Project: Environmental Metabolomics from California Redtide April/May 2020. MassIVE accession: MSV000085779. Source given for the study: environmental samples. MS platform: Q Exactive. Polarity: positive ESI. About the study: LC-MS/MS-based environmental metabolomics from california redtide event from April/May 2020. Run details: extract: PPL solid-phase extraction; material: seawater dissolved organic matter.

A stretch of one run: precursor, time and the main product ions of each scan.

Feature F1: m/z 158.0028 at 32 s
158.0026:4 125.0025:97 106.9921:100 97.0079:51 78.9976:23

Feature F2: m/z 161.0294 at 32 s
161.0294:65 150.0068:55 149.0080:100 141.0014:30 140.0027:56 138.0341:44 138.0000:23 133.0346:93 119.9879:16 103.0244:16

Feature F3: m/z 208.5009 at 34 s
196.9929:50 190.9441:17 187.9874:20 185.9855:25 180.9598:29 146.0298:13 128.0194:100 110.0090:16 105.0036:14 100.0248:16

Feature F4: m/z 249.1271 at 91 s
249.1247:77 231.1160:7 203.1208:8 187.1230:9 155.1178:9 150.0584:100 133.0318:20 110.0716:9 104.0532:19 86.0970:10

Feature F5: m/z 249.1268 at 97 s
249.1250:69 231.1148:6 203.1209:8 201.1233:6 187.1230:8 155.1178:9 150.0583:100 133.0318:20 104.0532:31 86.0970:8

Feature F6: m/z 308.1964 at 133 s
308.1935:84 161.1284:80 144.1019:100 143.1178:6 129.1023:78 120.0810:81 116.0709:6 86.0970:29 84.0813:71 84.0449:12

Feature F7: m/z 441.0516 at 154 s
441.0517:100 313.1392:8 299.1238:5 285.1443:30 283.1287:57 253.1182:4 237.0867:4 226.0708:5 223.1077:5 211.0711:5

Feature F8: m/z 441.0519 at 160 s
441.0516:100 313.1393:7 299.1236:5 285.1443:30 283.1287:55 253.1181:4 237.0871:5 226.0707:4 223.1075:5 211.0711:5

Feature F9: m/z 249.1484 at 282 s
249.1466:100 231.1375:54 213.1273:35 193.0859:70 147.0804:30 127.0755:35 119.0857:49 115.0756:41 111.0807:32 111.0443:56

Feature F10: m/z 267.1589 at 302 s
267.1612:100 249.1490:59 249.1121:13 235.1308:13 231.1378:23 209.1172:21 207.1372:13 189.1272:15 149.0961:33 119.0857:14

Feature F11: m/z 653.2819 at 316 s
653.2795:100 609.2916:33 565.3020:87 430.2338:13 429.2260:35 428.2183:18 314.1500:20 307.1656:11 120.0836:9 86.0990:16

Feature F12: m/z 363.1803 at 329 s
345.1707:98 327.1598:25 303.1592:100 299.1647:24 287.1275:26 285.1491:25 261.1488:22 191.0702:61 173.0959:24 86.0970:21

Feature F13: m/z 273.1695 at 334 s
273.1676:64 167.1067:100 149.0961:87 139.1118:57 121.1014:53 113.0600:28 111.0444:36 107.0859:93 97.0653:28 93.0704:30

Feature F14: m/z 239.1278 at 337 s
239.1263:65 181.0858:52 179.1064:49 165.0909:41 155.1065:43 137.0961:100 109.1015:50 109.0651:42 97.0652:62 85.0290:43

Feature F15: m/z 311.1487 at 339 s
311.1451:78 293.1379:46 275.1260:29 247.1325:29 233.1170:47 215.1067:26 187.1118:25 111.0808:100 109.0651:27 107.0859:26

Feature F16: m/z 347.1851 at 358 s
329.1756:100 311.1639:99 293.1532:39 283.1695:49 269.1533:58 265.1588:43 255.1123:39 203.1066:82 157.1012:62 147.0570:43

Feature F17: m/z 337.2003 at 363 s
337.1991:68 319.1903:9 319.1543:11 301.1425:7 263.1272:10 193.1223:83 175.1117:57 165.0910:12 137.0597:100 109.0651:18

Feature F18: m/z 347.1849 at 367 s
347.1901:100 329.1753:81 311.1637:83 293.1529:33 283.1695:61 269.1537:54 265.1589:37 203.1066:65 157.1011:68 145.1012:35

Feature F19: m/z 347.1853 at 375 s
329.1755:100 329.1391:35 311.1635:93 293.1534:32 287.1650:40 283.1697:52 269.1541:56 265.1592:39 203.1066:47 157.1012:48

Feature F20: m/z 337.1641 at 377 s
337.1622:68 319.1912:13 319.1534:22 301.1428:14 273.1484:13 259.1329:15 193.1223:81 175.1117:58 137.0597:100 109.0651:26

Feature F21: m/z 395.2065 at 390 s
345.1696:84 327.1588:100 309.1486:41 299.1636:87 285.1481:66 281.1535:47 191.0703:86 173.0961:84 161.0961:56 149.0598:66

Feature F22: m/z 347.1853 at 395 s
347.1877:100 329.1754:67 329.1384:31 311.1646:38 283.1698:40 203.1065:29 157.1012:45 119.0857:34 107.0859:29 81.0706:30

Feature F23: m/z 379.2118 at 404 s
379.2171:100 361.1648:62 329.1755:51 181.1222:78 163.1118:73 148.0969:63 145.1011:50 135.0806:47 93.0704:49 86.0970:70

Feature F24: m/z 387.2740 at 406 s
351.2528:91 284.2585:67 147.1168:77 121.1013:71 109.1015:75 107.0859:90 100.1125:92 99.0809:75 95.0860:97 81.0705:100

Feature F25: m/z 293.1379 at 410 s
293.1363:100 275.2003:53 261.1118:83 251.1275:54 233.1168:99 191.1066:46 177.0546:97 173.0960:55 145.1012:43 123.0442:80

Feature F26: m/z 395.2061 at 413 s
345.1696:100 319.1537:37 303.1589:91 287.1277:56 285.1484:25 261.1122:33 259.1326:41 245.1169:30 219.1007:27 191.0703:40

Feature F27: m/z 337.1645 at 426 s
337.1624:56 319.1534:46 259.1326:27 241.1225:28 235.1327:100 203.0701:27 157.1011:27 151.0753:47 119.0857:28 97.0289:35

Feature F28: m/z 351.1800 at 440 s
351.1782:64 333.1691:39 193.1222:100 175.1117:58 137.0597:99 133.1012:31 119.0857:32 109.0651:49 107.0859:31 95.0496:35

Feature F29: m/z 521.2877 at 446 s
279.0992:68 207.1743:62 201.0678:85 189.0910:70 147.0805:74 145.1012:62 133.1013:74 119.0858:100 109.1015:66 95.0860:80

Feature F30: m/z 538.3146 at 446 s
413.2693:72 279.0993:96 207.1743:80 201.0678:100 189.1637:70 189.0910:74 147.0805:71 133.1013:68 119.0857:92 95.0860:67
